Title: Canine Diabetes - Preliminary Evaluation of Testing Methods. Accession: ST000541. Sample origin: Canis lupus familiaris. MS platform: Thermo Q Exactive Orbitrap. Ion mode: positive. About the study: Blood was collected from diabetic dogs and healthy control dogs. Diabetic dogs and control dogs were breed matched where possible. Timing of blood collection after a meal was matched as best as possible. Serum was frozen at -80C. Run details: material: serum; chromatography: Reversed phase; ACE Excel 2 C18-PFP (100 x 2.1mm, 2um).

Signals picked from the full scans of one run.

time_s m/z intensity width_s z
37 79.0179 8.8e6 3 1
37 143.9966 8.2e6 3 1
37 88.0232 5.9e6 4 -
37 128.0191 4.5e6 3 1
37 102.9702 3.5e6 3 1
37 167.0125 2.5e6 3 1
37 110.0086 1.8e6 3 1
37 84.9596 3.0e6 3 -
37 147.1125 1.2e7 2 1
37 140.0680 2.7e6 2 1
37 133.0970 2.4e6 1 1
37 130.0861 1.6e6 2 1
38 220.9341 3.0e6 2 1
38 152.9468 2.6e6 1 -
38 288.9211 2.7e6 2 1
39 82.0263 8.2e6 5 1
39 702.8620 4.9e6 2 1
39 634.8747 5.1e6 2 1
39 770.8495 3.4e6 2 1
39 838.8371 2.9e6 2 1
39 906.8249 1.7e6 2 1
39 226.9509 1.4e8 2 1
39 158.9638 6.3e7 3 -
39 362.9252 2.2e7 2 1
39 294.9381 2.0e7 2 1
39 430.9126 1.6e7 2 1
39 242.9248 8.3e6 2 1
39 498.9001 7.9e6 2 1
39 566.8873 6.2e6 2 1
39 378.8992 1.7e6 2 1
39 310.9120 1.7e6 2 1
40 90.9766 7.6e7 3 1
40 106.9504 2.1e6 4 -
40 174.9377 1.9e6 2 -
40 624.8460 1.8e6 1 -
40 692.8337 1.5e6 1 -
40 352.8964 8.9e6 1 1
40 420.8837 5.6e6 1 1
40 488.8714 3.2e6 1 -
40 556.8585 2.1e6 1 -
